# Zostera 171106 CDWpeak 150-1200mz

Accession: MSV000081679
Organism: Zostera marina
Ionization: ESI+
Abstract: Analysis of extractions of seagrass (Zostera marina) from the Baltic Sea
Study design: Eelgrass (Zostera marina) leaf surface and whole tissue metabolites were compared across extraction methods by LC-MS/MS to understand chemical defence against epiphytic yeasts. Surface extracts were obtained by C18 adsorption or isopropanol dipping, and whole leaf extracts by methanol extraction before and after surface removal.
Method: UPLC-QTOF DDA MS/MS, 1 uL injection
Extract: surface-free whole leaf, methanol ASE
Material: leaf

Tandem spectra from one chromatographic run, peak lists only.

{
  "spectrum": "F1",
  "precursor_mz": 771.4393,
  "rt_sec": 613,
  "data": [[520.2974, 1000], [492.2564, 221], [519.2868, 170], [335.2687, 149], [519.3127, 124], [282.1517, 112], [521.2916, 109], [163.1145, 98], [495.4030, 86], [474.3477, 83], [541.3895, 83], [159.1234, 80], [619.3842, 72], [197.0492, 69], [215.1748, 69], [491.2399, 69], [519.3304, 69], [602.5167, 69]]
}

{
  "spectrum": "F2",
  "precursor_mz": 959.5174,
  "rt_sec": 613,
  "data": [[681.3497, 1000], [682.3508, 320], [519.3089, 101], [519.2897, 66], [797.5266, 60], [683.3636, 57], [405.1359, 32], [520.3015, 31]]
}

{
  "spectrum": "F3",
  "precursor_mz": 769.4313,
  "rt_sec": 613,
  "data": [[519.2962, 1000], [519.3167, 383], [491.2737, 320], [520.2842, 212], [520.3069, 198], [491.2509, 131], [397.1300, 75], [587.1098, 72], [492.2735, 66], [335.2555, 61], [597.9215, 58], [412.2973, 54], [492.2571, 54], [502.6544, 48], [508.6037, 47], [497.2057, 45], [695.5680, 45], [738.6359, 45]]
}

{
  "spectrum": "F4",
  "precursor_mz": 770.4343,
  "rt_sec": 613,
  "data": [[519.2944, 1000], [520.3033, 270], [491.2669, 263], [492.2636, 176], [409.1871, 62], [493.2262, 44], [307.2288, 43], [490.8801, 41], [629.5530, 39], [515.3837, 36], [521.3230, 32], [276.2468, 30], [243.0984, 29], [758.3439, 29], [377.2546, 28], [695.4529, 28], [543.4280, 27], [287.3118, 26]]
}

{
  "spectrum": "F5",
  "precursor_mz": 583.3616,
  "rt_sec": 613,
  "data": [[491.3516, 1000], [221.1540, 886], [165.0918, 676], [492.3502, 531], [492.3757, 479], [211.1522, 463], [203.1390, 454], [491.3766, 347], [209.1365, 322], [197.1396, 296], [277.1892, 262], [184.1219, 242], [159.1107, 231], [350.2634, 227], [169.0968, 196], [183.1153, 196], [235.1542, 178], [237.1643, 178]]
}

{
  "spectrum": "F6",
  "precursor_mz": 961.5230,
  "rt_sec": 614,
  "data": [[682.3578, 1000], [681.3369, 419], [683.3655, 219], [681.3685, 146], [798.5167, 107], [959.5655, 81], [519.3058, 77], [519.2739, 72], [520.3050, 67], [682.4138, 45], [798.5496, 45], [797.5078, 44], [170.1877, 30], [169.0484, 29], [518.8442, 29], [961.5145, 29], [529.3482, 28], [520.2776, 28]]
}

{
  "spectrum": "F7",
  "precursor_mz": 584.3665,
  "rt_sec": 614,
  "data": [[491.3455, 1000], [492.3540, 769], [197.1296, 606], [221.1536, 569], [237.1614, 439], [157.1016, 410], [195.1190, 356], [181.1019, 348], [223.1508, 335], [481.9915, 316], [167.1109, 312], [170.1064, 301], [493.3565, 298], [196.1278, 282], [176.1586, 272], [151.0741, 260], [491.3725, 251], [286.1828, 232]]
}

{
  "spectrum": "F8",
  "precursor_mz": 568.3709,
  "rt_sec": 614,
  "data": [[157.0993, 1000], [159.1165, 795], [173.1305, 747], [209.1310, 684], [197.1323, 663], [211.1505, 629], [171.1163, 589], [187.1483, 556], [169.1012, 462], [225.1618, 428], [195.1147, 418], [183.1177, 415], [235.1484, 379], [185.1315, 375], [175.1475, 375], [199.1467, 374], [223.1472, 370], [249.1633, 298]]
}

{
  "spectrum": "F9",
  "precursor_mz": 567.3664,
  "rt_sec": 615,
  "data": [[157.1000, 1000], [159.1162, 860], [197.1330, 848], [211.1489, 810], [173.1321, 804], [171.1158, 748], [209.1328, 632], [183.1194, 550], [169.0996, 539], [185.1310, 497], [175.1470, 470], [199.1481, 402], [195.1157, 380], [187.1494, 374], [223.1483, 364], [207.1156, 288], [201.1631, 287], [181.1026, 285]]
}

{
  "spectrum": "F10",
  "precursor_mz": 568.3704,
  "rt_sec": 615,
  "data": [[157.1003, 1000], [159.1162, 806], [209.1306, 776], [197.1312, 752], [173.1319, 667], [171.1157, 635], [211.1460, 619], [185.1318, 572], [169.1006, 570], [223.1474, 461], [183.1161, 391], [195.1151, 372], [199.1479, 369], [175.1488, 333], [187.1465, 315], [221.1328, 295], [161.1331, 292], [237.1621, 279]]
}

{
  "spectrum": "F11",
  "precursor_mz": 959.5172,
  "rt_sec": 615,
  "data": [[681.3589, 1000], [681.3318, 616], [682.3462, 260], [519.3098, 113], [682.3839, 110], [797.5269, 91], [519.2822, 88], [520.2998, 67], [683.3862, 50], [682.3156, 45], [405.1498, 42], [797.4985, 41], [683.3566, 41], [797.5555, 28], [203.0642, 27], [798.5319, 27], [682.2860, 21], [683.3280, 21]]
}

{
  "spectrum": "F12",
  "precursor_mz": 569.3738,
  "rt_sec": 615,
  "data": [[157.0996, 1000], [159.1161, 971], [185.1302, 918], [197.1344, 886], [169.1019, 726], [209.1309, 634], [211.1438, 596], [183.1140, 534], [171.1158, 528], [173.1342, 516], [223.1492, 508], [198.1365, 480], [175.1475, 473], [160.1175, 465], [174.1377, 462], [158.1067, 419], [195.1192, 359], [210.1398, 357]]
}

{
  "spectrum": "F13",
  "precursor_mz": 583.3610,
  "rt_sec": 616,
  "data": [[491.3483, 1000], [221.1474, 470], [491.3667, 457], [167.1086, 451], [247.1658, 385], [209.1376, 352], [492.3689, 326], [203.1421, 308], [211.1468, 294], [159.1201, 283], [183.1176, 264], [159.1118, 260], [235.1483, 260], [157.1062, 242], [171.1171, 236], [169.1049, 229], [181.1202, 218], [492.3488, 217]]
}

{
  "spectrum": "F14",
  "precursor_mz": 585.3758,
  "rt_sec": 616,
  "data": [[157.0977, 1000], [167.1063, 872], [209.1279, 731], [159.1138, 672], [221.1524, 621], [158.1047, 562], [492.3497, 525], [169.1006, 480], [223.1436, 460], [197.1287, 447], [213.1648, 384], [159.1259, 357], [171.1190, 322], [171.1111, 316], [265.1900, 314], [188.1516, 290], [492.3698, 278], [191.1481, 274]]
}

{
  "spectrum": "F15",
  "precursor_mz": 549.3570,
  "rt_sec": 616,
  "data": [[157.1021, 1000], [169.1037, 890], [277.1992, 793], [261.1668, 733], [187.1457, 716], [275.1722, 695], [427.3025, 614], [411.2986, 608], [237.1674, 585], [411.3158, 578], [183.1144, 551], [175.1480, 521], [159.1102, 485], [531.4038, 475], [223.1435, 451], [345.2573, 449], [209.1323, 438], [291.2058, 432]]
}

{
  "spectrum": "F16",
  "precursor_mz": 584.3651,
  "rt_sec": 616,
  "data": [[491.3527, 1000], [157.1016, 678], [221.1529, 631], [209.1353, 585], [171.1166, 469], [195.1172, 420], [492.3628, 417], [211.1497, 374], [197.1350, 364], [247.1704, 293], [285.1830, 290], [223.1486, 280], [492.3385, 271], [167.1090, 265], [169.1012, 258], [213.1646, 242], [207.1183, 230], [183.1211, 224]]
}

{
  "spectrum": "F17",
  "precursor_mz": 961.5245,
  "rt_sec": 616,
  "data": [[682.3479, 1000], [681.3397, 343], [682.3901, 202], [519.2974, 196], [798.5189, 182], [798.5442, 176], [683.3494, 173], [684.3715, 104], [520.2885, 86], [683.3220, 80], [799.5251, 65], [405.1513, 61], [959.5646, 60], [647.6298, 49], [682.2877, 48], [797.4758, 43], [797.5348, 42], [867.9906, 40]]
}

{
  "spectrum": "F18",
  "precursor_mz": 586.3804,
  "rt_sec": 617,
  "data": [[167.1077, 1000], [159.1147, 631], [211.1519, 571], [209.1347, 431], [197.1344, 421], [223.1467, 378], [195.1202, 360], [157.0998, 339], [230.1623, 337], [175.1442, 312], [169.0935, 301], [212.1497, 299], [185.1273, 288], [493.3636, 276], [200.1522, 261], [210.1443, 256], [225.1733, 256], [157.1101, 250]]
}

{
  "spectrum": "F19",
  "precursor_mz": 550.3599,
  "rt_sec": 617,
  "data": [[209.1324, 1000], [161.1332, 842], [171.1174, 804], [197.1325, 795], [199.1454, 746], [157.1007, 714], [425.2916, 687], [173.1333, 637], [169.0989, 636], [343.2494, 611], [159.1102, 556], [187.1435, 529], [183.1177, 507], [159.1175, 473], [455.3109, 469], [209.1411, 466], [427.3030, 463], [262.1687, 450]]
}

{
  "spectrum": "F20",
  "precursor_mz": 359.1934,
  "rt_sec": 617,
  "data": [[209.1357, 1000], [277.1949, 848], [224.1611, 805], [343.2094, 805], [326.7136, 718], [263.1654, 631], [169.1024, 606], [223.1134, 587], [259.1549, 587], [279.2161, 587], [177.1267, 544], [225.1692, 544], [304.1717, 544], [187.1497, 522], [194.1087, 522], [255.1885, 522], [269.2992, 522], [305.1932, 522]]
}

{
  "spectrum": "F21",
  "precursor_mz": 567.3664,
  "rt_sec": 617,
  "data": [[157.1002, 1000], [159.1157, 794], [197.1323, 765], [171.1158, 758], [211.1480, 750], [173.1315, 694], [209.1314, 638], [185.1327, 624], [199.1480, 486], [169.1009, 480], [183.1167, 477], [223.1491, 449], [195.1172, 394], [175.1469, 386], [187.1480, 380], [221.1316, 332], [201.1621, 241], [237.1641, 240]]
}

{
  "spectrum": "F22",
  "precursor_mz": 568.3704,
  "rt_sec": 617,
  "data": [[157.1004, 1000], [159.1163, 830], [171.1174, 774], [209.1313, 767], [211.1472, 702], [173.1323, 656], [197.1304, 642], [183.1165, 636], [185.1331, 529], [199.1493, 518], [169.1006, 474], [223.1506, 437], [195.1158, 413], [221.1327, 373], [187.1458, 356], [175.1450, 343], [207.1171, 234], [235.1472, 232]]
}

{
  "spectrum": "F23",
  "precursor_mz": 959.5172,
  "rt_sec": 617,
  "data": [[681.3481, 1000], [682.3502, 169], [519.2972, 157], [797.5309, 102], [798.5360, 68], [682.3963, 59], [683.3842, 47], [520.3162, 35], [682.3190, 31], [365.1082, 28], [683.3470, 24], [405.1433, 21]]
}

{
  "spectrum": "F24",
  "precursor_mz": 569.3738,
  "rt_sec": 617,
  "data": [[157.1003, 1000], [185.1303, 607], [159.1155, 574], [197.1316, 550], [171.1135, 521], [211.1485, 471], [171.1217, 466], [169.0999, 457], [173.1333, 449], [200.1502, 432], [158.1072, 420], [198.1392, 396], [175.1463, 393], [183.1155, 390], [195.1187, 384], [196.1233, 372], [187.1447, 370], [188.1494, 362]]
}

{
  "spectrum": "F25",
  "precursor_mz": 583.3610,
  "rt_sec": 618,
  "data": [[491.3476, 1000], [491.3675, 999], [209.1280, 695], [221.1530, 655], [171.1171, 583], [492.3629, 579], [159.1145, 524], [173.1297, 522], [247.1679, 488], [223.1494, 469], [197.1297, 416], [157.1012, 371], [175.1476, 362], [185.1370, 359], [181.1225, 355], [221.1424, 343], [167.1033, 311], [353.2638, 301]]
}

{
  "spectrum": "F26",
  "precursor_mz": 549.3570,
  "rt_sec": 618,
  "data": [[173.1333, 1000], [412.3104, 888], [197.1320, 835], [199.1454, 596], [157.0991, 563], [290.2034, 507], [209.1322, 444], [169.1006, 396], [411.3002, 391], [174.1266, 373], [183.1119, 367], [427.2917, 350], [151.1080, 346], [171.1185, 346], [343.2413, 329], [428.2965, 323], [183.1222, 321], [325.2004, 307]]
}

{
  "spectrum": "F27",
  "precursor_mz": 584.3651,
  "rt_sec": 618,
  "data": [[491.3547, 1000], [159.1166, 731], [157.1009, 594], [197.1339, 541], [203.1432, 474], [209.1327, 455], [221.1358, 447], [183.1167, 418], [211.1552, 394], [221.1551, 343], [167.1059, 331], [171.1164, 327], [223.1486, 317], [185.1376, 316], [287.2012, 281], [277.1892, 260], [169.0997, 259], [196.1232, 250]]
}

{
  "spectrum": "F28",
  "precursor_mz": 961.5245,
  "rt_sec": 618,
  "data": [[682.3523, 1000], [681.3599, 442], [683.3619, 256], [681.3969, 178], [520.2888, 175], [798.5244, 159], [682.4045, 121], [681.3176, 111], [519.3059, 102], [335.2586, 88], [798.5024, 75], [520.3085, 73], [519.2878, 70], [519.3214, 62], [405.1237, 56], [281.2513, 49], [347.0993, 42], [683.3177, 42]]
}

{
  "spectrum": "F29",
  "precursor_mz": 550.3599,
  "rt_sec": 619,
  "data": [[157.0998, 1000], [211.1440, 560], [265.1911, 517], [273.1696, 483], [274.1681, 483], [221.1319, 480], [173.1312, 478], [173.1233, 458], [197.1326, 458], [223.1447, 433], [173.1418, 432], [187.1562, 416], [427.3050, 407], [156.0990, 390], [179.0872, 365], [493.3601, 356], [187.1425, 331], [170.1028, 322]]
}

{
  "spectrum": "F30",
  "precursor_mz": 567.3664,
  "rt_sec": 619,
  "data": [[157.1000, 1000], [197.1332, 639], [185.1328, 636], [171.1157, 533], [209.1337, 476], [159.1140, 474], [169.0998, 442], [173.1286, 437], [195.1167, 405], [187.1495, 404], [211.1533, 393], [221.1317, 380], [199.1471, 374], [211.1422, 316], [225.1642, 279], [275.1871, 278], [183.1216, 254], [207.1179, 251]]
}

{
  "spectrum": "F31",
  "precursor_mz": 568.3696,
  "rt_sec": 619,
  "data": [[157.1011, 1000], [209.1307, 710], [173.1320, 641], [211.1475, 573], [171.1159, 530], [199.1463, 520], [159.1156, 495], [197.1329, 425], [169.1007, 424], [175.1484, 415], [183.1159, 387], [207.1172, 346], [185.1327, 342], [201.1659, 339], [195.1136, 298], [235.1504, 293], [187.1486, 285], [151.1104, 272]]
}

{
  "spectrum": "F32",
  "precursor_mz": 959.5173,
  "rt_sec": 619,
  "data": [[681.3470, 1000], [682.3567, 209], [519.2992, 144], [683.3464, 63], [797.5378, 43], [682.3955, 42], [797.5034, 33], [347.0927, 28], [681.4140, 25], [682.3093, 24], [683.3734, 23], [872.2064, 22], [639.3407, 20]]
}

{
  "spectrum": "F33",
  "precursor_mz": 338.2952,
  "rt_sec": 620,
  "data": [[303.3045, 1000], [321.3151, 895], [322.3199, 289], [301.0768, 136], [304.3092, 134], [153.1281, 79], [170.1529, 70], [177.1627, 64], [191.1787, 62], [198.1908, 61], [184.1717, 61], [163.1465, 54], [233.2247, 52], [198.1796, 49], [207.2124, 46], [156.1406, 42], [193.2000, 42], [163.1555, 40]]
}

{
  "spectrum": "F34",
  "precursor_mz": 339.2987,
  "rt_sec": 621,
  "data": [[321.3157, 1000], [303.3045, 922], [322.3198, 362], [304.3087, 162], [301.0805, 129], [163.1467, 95], [226.2180, 91], [198.1849, 76], [177.1637, 72], [191.1762, 71], [282.2783, 68], [254.2451, 65], [156.1393, 64], [165.1599, 61], [205.1976, 60], [212.2014, 57], [240.2313, 45], [191.1864, 44]]
}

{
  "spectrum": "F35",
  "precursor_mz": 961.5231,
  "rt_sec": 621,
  "data": [[682.3587, 1000], [681.3490, 471], [682.3326, 470], [682.3858, 308], [683.3555, 272], [798.5249, 135], [681.3817, 130], [311.3084, 127], [405.1369, 122], [683.3336, 83], [520.2999, 82], [519.3022, 65], [774.0663, 61], [681.3167, 61], [798.4828, 59], [519.2740, 56], [520.2784, 55], [366.1198, 54]]
}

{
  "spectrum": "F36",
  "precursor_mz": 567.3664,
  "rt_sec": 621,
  "data": [[173.1305, 1000], [171.1167, 938], [197.1329, 792], [185.1296, 708], [209.1343, 647], [157.0978, 576], [159.1194, 574], [223.1463, 478], [211.1440, 463], [175.1435, 410], [225.1613, 371], [198.1406, 365], [221.1355, 357], [161.1315, 356], [195.1196, 352], [211.1524, 345], [209.1238, 331], [235.1445, 328]]
}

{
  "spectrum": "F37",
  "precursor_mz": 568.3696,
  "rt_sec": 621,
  "data": [[171.1163, 1000], [197.1347, 725], [157.1009, 714], [159.1143, 569], [183.1163, 564], [173.1362, 463], [209.1316, 434], [237.1678, 434], [173.1258, 431], [195.1184, 429], [210.1352, 417], [211.1494, 391], [221.1428, 372], [221.1301, 358], [187.1473, 349], [247.1501, 349], [223.1474, 341], [207.1188, 337]]
}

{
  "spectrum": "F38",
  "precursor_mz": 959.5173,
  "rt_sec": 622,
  "data": [[681.3494, 1000], [682.3398, 187], [519.3049, 121], [682.3702, 103], [683.3611, 82], [797.4933, 53], [797.5515, 48], [681.4077, 40], [519.2769, 37], [682.3940, 34], [797.5220, 33], [798.4922, 23]]
}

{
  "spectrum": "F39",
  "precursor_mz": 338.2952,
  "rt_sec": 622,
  "data": [[303.3047, 1000], [321.3156, 950], [304.3087, 220], [301.0729, 203], [163.1487, 122], [233.2302, 112], [322.3259, 110], [226.2159, 92], [205.1956, 63], [177.1691, 60], [322.3107, 58], [254.2449, 54], [247.2459, 53], [219.2066, 51], [150.1367, 51], [221.2236, 51], [237.2191, 47], [198.1824, 47]]
}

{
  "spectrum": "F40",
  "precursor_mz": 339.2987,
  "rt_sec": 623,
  "data": [[321.3171, 1000], [301.0760, 651], [303.3099, 369], [322.3117, 248], [303.2958, 225], [304.3074, 182], [191.1793, 114], [254.2526, 90], [167.1428, 89], [240.2296, 84], [268.2628, 79], [164.1498, 73], [233.2303, 69], [297.3431, 60], [205.2000, 59], [322.3300, 59], [320.3380, 56], [151.1470, 51]]
}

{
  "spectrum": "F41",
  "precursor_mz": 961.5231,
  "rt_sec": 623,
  "data": [[682.3528, 1000], [681.3544, 511], [798.5228, 224], [682.3905, 131], [959.5710, 119], [520.2858, 110], [843.0852, 106], [683.3997, 99], [648.8724, 86], [311.2873, 83], [520.3026, 82], [311.3030, 79], [519.2876, 77], [347.1060, 69], [521.3080, 68], [684.3803, 65], [798.4747, 65], [681.3199, 65]]
}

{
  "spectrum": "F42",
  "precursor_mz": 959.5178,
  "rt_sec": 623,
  "data": [[681.3452, 1000], [682.3405, 161], [682.3693, 158], [519.2965, 93], [797.5238, 80], [519.3209, 80], [683.3408, 65], [681.4041, 56], [520.3035, 39], [683.3621, 38], [681.2812, 36], [335.2602, 31], [519.2776, 28], [347.0978, 28], [185.0336, 24], [520.2814, 22], [798.5377, 20]]
}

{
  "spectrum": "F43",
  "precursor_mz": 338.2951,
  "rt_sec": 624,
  "data": [[301.0756, 1000], [321.3159, 562], [303.3067, 242], [322.3247, 223], [177.1626, 145], [184.1655, 126], [258.9195, 103], [205.1922, 93], [279.2683, 70], [163.1562, 66], [225.2100, 62], [254.2486, 52], [296.2772, 48], [156.1428, 46], [170.2030, 42], [183.0410, 41], [285.1577, 37], [311.1518, 35]]
}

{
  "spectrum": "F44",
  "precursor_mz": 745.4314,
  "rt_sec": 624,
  "data": [[495.2962, 1000], [491.2694, 377], [496.2916, 116], [496.3076, 95], [185.0450, 62], [492.2572, 57], [606.1156, 49], [491.2428, 39], [618.8690, 37], [495.3633, 36], [519.2850, 36], [494.8289, 33], [635.4545, 33], [648.6373, 33], [237.1998, 30], [548.9675, 30], [576.3063, 30], [575.3772, 28]]
}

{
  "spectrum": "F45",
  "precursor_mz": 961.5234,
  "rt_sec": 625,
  "data": [[682.3547, 1000], [681.3436, 458], [683.3698, 153], [798.5356, 123], [682.4076, 112], [520.2990, 103], [311.2991, 94], [682.3141, 83], [684.3557, 81], [681.3768, 75], [799.5393, 67], [683.3453, 65], [895.1310, 60], [520.3212, 58], [497.3314, 57], [854.8657, 48], [959.6155, 47], [519.2974, 46]]
}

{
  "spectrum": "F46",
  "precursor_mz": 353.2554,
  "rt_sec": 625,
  "data": [[281.1348, 1000], [169.1300, 564], [319.1955, 548], [316.0350, 403], [310.2303, 355], [229.2099, 339], [312.3147, 306], [163.0723, 290], [311.1747, 290], [316.0477, 290]]
}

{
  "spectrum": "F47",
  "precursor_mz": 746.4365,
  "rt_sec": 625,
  "data": [[491.2649, 1000], [495.2860, 904], [495.3058, 565], [492.2679, 310], [496.2948, 310], [491.2868, 208], [435.2789, 194], [495.3235, 178], [577.3948, 174], [649.4394, 166], [493.2720, 164], [467.3856, 143], [334.2116, 126], [503.3490, 113], [312.2749, 109], [437.4912, 106], [447.3240, 102], [496.3351, 102]]
}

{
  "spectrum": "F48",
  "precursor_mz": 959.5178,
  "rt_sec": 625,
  "data": [[681.3541, 1000], [682.3579, 177], [682.3324, 130], [682.3806, 109], [797.5203, 85], [519.3079, 70], [683.3492, 62], [519.2916, 51], [681.4130, 49], [798.5391, 46], [798.5074, 43], [347.0990, 37], [520.3260, 32], [405.1341, 32], [311.2904, 28], [520.2922, 24]]
}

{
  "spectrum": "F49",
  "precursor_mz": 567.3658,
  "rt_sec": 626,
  "data": [[211.1460, 1000], [197.1318, 755], [199.1495, 630], [237.1648, 626], [173.1363, 562], [173.1273, 542], [157.1021, 533], [159.1140, 485], [223.1486, 451], [171.1123, 435], [185.1355, 435], [196.1295, 433], [209.1314, 418], [239.1823, 384], [181.1038, 381], [195.1165, 344], [187.1466, 337], [198.1404, 320]]
}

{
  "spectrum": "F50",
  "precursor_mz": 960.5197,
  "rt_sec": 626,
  "data": [[681.3564, 1000], [681.3317, 317], [682.3523, 314], [519.3052, 129], [519.2810, 107], [683.3632, 92], [682.3844, 91], [683.3876, 71], [519.3267, 66], [797.5151, 65], [681.4041, 64], [520.3080, 54], [797.5436, 51], [405.1309, 48], [798.5180, 31], [405.1154, 29], [797.4739, 25], [311.2938, 24]]
}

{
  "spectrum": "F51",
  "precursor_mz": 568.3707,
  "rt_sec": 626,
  "data": [[157.1015, 1000], [159.1159, 902], [173.1324, 899], [211.1474, 892], [199.1465, 731], [183.1149, 652], [223.1482, 579], [171.1183, 535], [169.0981, 526], [175.1526, 492], [221.1357, 485], [195.1176, 425], [197.1351, 400], [209.1304, 392], [210.1378, 319], [185.1287, 311], [187.1459, 302], [208.1295, 293]]
}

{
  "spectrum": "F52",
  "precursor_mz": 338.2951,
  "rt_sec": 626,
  "data": [[301.0753, 1000], [321.3152, 346], [303.3125, 176], [254.2527, 99], [299.0950, 92], [307.3340, 79], [303.2965, 76], [301.1502, 63], [240.2434, 62], [195.1843, 58], [199.1377, 49], [210.1199, 44], [205.1954, 42], [296.2927, 42], [151.1486, 41], [184.1774, 41], [322.2055, 39], [322.3168, 39]]
}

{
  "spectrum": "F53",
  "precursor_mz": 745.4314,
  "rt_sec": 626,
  "data": [[491.2602, 1000], [495.3067, 797], [495.2892, 579], [491.3012, 492], [496.2997, 299], [614.1581, 262], [452.4029, 240], [443.3344, 180], [641.9814, 180], [642.5980, 175], [408.8141, 164], [307.2372, 153], [195.0056, 153], [412.3564, 153], [485.3116, 147], [492.2749, 147], [159.1091, 142], [311.2648, 142]]
}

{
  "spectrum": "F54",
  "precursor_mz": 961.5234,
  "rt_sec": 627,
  "data": [[682.3506, 1000], [681.3380, 300], [681.3676, 168], [798.5264, 153], [683.3742, 141], [520.2941, 96], [546.3535, 71], [637.5116, 54], [519.2914, 53], [421.0410, 43], [684.3878, 42], [743.9091, 42], [959.5848, 42], [311.2942, 40], [662.5319, 39], [681.4177, 39], [367.3113, 38], [682.3045, 36]]
}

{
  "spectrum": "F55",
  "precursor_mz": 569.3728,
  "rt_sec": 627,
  "data": [[157.0995, 1000], [197.1354, 797], [159.1142, 619], [171.1174, 510], [198.1375, 440], [211.1512, 403], [211.1408, 378], [169.1012, 367], [223.1456, 320], [161.1301, 307], [185.1304, 307], [292.2265, 305], [237.1651, 300], [184.1220, 300], [209.1337, 295], [238.1608, 294], [183.1193, 272], [173.1328, 264]]
}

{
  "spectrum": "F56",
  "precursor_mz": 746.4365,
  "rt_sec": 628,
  "data": [[491.2783, 1000], [495.2913, 741], [491.2547, 661], [471.3002, 494], [531.4145, 327], [630.5468, 298], [493.3403, 284], [615.4905, 262], [381.4547, 247], [215.1300, 240], [235.1298, 225], [575.3088, 225], [702.3871, 204], [271.1424, 196], [495.3590, 196], [603.4415, 182], [619.1831, 182], [227.2074, 174]]
}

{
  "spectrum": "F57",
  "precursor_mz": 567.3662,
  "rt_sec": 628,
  "data": [[157.0996, 1000], [159.1160, 980], [173.1312, 979], [171.1148, 919], [211.1485, 785], [223.1484, 735], [199.1456, 724], [197.1299, 692], [185.1313, 662], [225.1650, 504], [183.1143, 478], [209.1315, 461], [265.1944, 411], [169.1048, 374], [161.1332, 338], [197.1375, 304], [175.1453, 284], [289.1971, 275]]
}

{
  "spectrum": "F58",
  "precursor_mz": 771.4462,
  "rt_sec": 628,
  "data": [[519.2951, 1000], [493.2776, 325], [521.3071, 260], [520.2986, 225], [494.2807, 97], [522.3144, 61], [491.2638, 58], [309.2473, 45], [243.0867, 31], [493.3102, 29], [335.2501, 29], [335.2670, 24]]
}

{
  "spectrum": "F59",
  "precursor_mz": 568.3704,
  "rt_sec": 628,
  "data": [[157.1007, 1000], [159.1154, 999], [171.1145, 850], [197.1341, 834], [185.1312, 742], [209.1327, 681], [211.1479, 664], [183.1173, 539], [161.1304, 471], [175.1479, 437], [173.1319, 436], [223.1443, 388], [201.1665, 325], [199.1473, 305], [221.1371, 305], [249.1631, 292], [187.1480, 289], [181.1033, 264]]
}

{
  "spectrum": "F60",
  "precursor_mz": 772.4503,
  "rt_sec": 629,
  "data": [[519.2945, 1000], [521.3099, 613], [493.2753, 429], [520.2965, 290], [522.3109, 139], [520.3196, 92], [491.2751, 67], [494.2784, 66], [519.3434, 62], [243.0878, 44], [491.2506, 35], [335.2614, 34], [492.2555, 33], [610.4594, 26], [492.2713, 25], [494.3021, 25], [494.3214, 24]]
}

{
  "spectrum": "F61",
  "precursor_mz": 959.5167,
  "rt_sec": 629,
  "data": [[681.3493, 1000], [682.3454, 280], [519.2850, 153], [519.3147, 106], [683.3610, 103], [682.3682, 82], [798.4955, 48], [797.5281, 40], [790.7595, 39], [797.4951, 37], [943.6429, 36], [309.2813, 28], [845.3652, 27], [759.0404, 25], [705.3609, 24], [405.1582, 23], [261.2303, 23], [520.3062, 23]]
}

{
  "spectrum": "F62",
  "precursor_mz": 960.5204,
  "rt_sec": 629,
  "data": [[681.3422, 1000], [681.3699, 490], [682.3503, 461], [682.3837, 235], [519.2919, 183], [683.3583, 121], [683.3762, 100], [347.0949, 84], [681.4026, 63], [798.5203, 62], [797.5138, 56], [728.2560, 49], [405.1410, 46], [405.1150, 39], [797.5431, 39], [309.2760, 36], [203.0495, 34], [520.2759, 34]]
}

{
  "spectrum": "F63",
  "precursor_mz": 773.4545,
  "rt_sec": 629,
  "data": [[520.2990, 1000], [522.3148, 801], [519.3021, 347], [494.2847, 290], [493.2731, 282], [491.2621, 261], [521.3239, 249], [521.2999, 243], [523.3165, 195], [492.2748, 181], [492.2542, 136], [519.2786, 136], [519.3312, 74], [524.3074, 58], [518.3998, 56], [520.3348, 54], [337.2758, 52], [494.3082, 45]]
}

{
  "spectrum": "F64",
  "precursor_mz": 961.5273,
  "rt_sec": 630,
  "data": [[681.3527, 1000], [682.3454, 844], [682.3777, 580], [683.3621, 207], [347.1012, 192], [520.2913, 157], [798.5250, 141], [683.3384, 140], [407.1422, 139], [311.2902, 112], [684.3416, 107], [223.1693, 105], [519.2953, 103], [449.5285, 93], [657.2661, 91], [405.1437, 81], [806.1768, 81], [617.2134, 77]]
}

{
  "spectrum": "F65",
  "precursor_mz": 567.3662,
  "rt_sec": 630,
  "data": [[159.1159, 1000], [171.1162, 965], [197.1330, 741], [209.1322, 727], [157.0985, 720], [173.1306, 718], [169.1013, 715], [211.1479, 643], [199.1451, 625], [183.1181, 624], [223.1458, 623], [185.1310, 568], [221.1344, 496], [195.1184, 472], [187.1483, 432], [235.1457, 361], [210.1361, 313], [175.1489, 302]]
}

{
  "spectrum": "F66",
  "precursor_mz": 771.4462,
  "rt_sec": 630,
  "data": [[521.3101, 1000], [519.2939, 388], [493.2799, 223], [491.2555, 214], [491.2762, 169], [522.3188, 148], [520.3125, 73], [494.2767, 53], [520.2859, 50], [522.2964, 46], [492.2551, 37], [492.2754, 36], [243.0884, 25]]
}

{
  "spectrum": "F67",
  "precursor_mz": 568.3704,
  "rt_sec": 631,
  "data": [[159.1156, 1000], [157.1002, 949], [197.1320, 794], [173.1319, 764], [211.1491, 722], [223.1492, 708], [183.1167, 583], [171.1163, 471], [169.1001, 439], [185.1341, 415], [209.1374, 393], [175.1464, 384], [199.1500, 366], [187.1502, 363], [221.1302, 331], [195.1122, 329], [277.1967, 309], [195.1215, 285]]
}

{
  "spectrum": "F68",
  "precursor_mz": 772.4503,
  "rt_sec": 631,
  "data": [[521.3107, 1000], [491.2673, 462], [519.2972, 422], [522.3152, 294], [520.3039, 177], [493.2779, 100], [493.2990, 78], [522.3367, 73], [493.2581, 65], [492.2836, 47], [243.0850, 45], [523.3257, 44], [494.2851, 38], [521.3582, 35], [492.2610, 33], [337.2855, 33], [491.3140, 30], [337.2708, 30]]
}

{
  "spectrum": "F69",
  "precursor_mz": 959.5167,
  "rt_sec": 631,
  "data": [[681.3515, 1000], [682.3492, 341], [519.2894, 163], [682.3860, 157], [683.3618, 109], [520.3028, 72], [405.1369, 62], [681.4048, 58], [797.5280, 57], [464.2879, 37], [347.0923, 31], [365.0998, 30], [311.2925, 29], [173.1277, 26], [406.1440, 26], [309.2839, 25], [405.1631, 23], [521.3228, 23]]
}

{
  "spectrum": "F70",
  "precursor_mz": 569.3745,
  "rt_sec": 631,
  "data": [[159.1168, 1000], [209.1306, 902], [169.1014, 890], [157.1000, 878], [171.1161, 812], [173.1310, 739], [197.1295, 739], [224.1522, 706], [199.1494, 691], [185.1290, 632], [212.1537, 606], [211.1491, 566], [158.1043, 548], [210.1402, 546], [198.1404, 522], [223.1540, 514], [221.1331, 496], [196.1267, 491]]
}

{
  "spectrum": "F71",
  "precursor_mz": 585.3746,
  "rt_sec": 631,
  "data": [[159.1183, 1000], [173.1333, 811], [211.1495, 667], [265.1918, 571], [157.0959, 566], [250.1815, 522], [221.1534, 461], [171.1127, 409], [157.1063, 351], [185.1286, 319], [195.1182, 317], [317.2416, 312], [492.3650, 310], [249.1640, 308], [213.1611, 298], [237.1601, 291], [190.1395, 284], [174.1371, 281]]
}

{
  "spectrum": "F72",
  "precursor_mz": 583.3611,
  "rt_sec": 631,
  "data": [[491.3493, 1000], [171.1161, 758], [169.1036, 717], [159.1130, 674], [183.1216, 672], [197.1350, 584], [203.1442, 577], [235.1422, 464], [223.1449, 436], [207.1156, 432], [157.1041, 409], [167.1015, 383], [207.1470, 383], [275.1857, 383], [165.0878, 370], [181.1298, 370], [168.1164, 361], [249.1685, 349]]
}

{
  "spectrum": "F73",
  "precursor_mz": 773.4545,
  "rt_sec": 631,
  "data": [[522.3128, 1000], [520.3074, 819], [521.3062, 339], [519.2946, 277], [309.2787, 233], [517.3997, 231], [521.3273, 209], [493.2871, 207], [492.2426, 185], [522.3445, 182], [494.2867, 173], [493.2703, 171], [492.2710, 168], [491.2745, 146], [243.0808, 127], [519.3166, 119], [521.3459, 118], [545.4167, 108]]
}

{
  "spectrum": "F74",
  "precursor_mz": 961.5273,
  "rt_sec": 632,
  "data": [[682.3676, 1000], [682.3344, 893], [683.3582, 650], [681.3414, 642], [684.3664, 287], [520.2993, 259], [519.3020, 249], [365.1029, 225], [799.5616, 158], [651.4673, 150], [231.0808, 139], [847.9957, 134], [519.3421, 126], [633.3359, 112], [802.3036, 112], [500.1879, 107], [521.3210, 103], [798.5360, 101]]
}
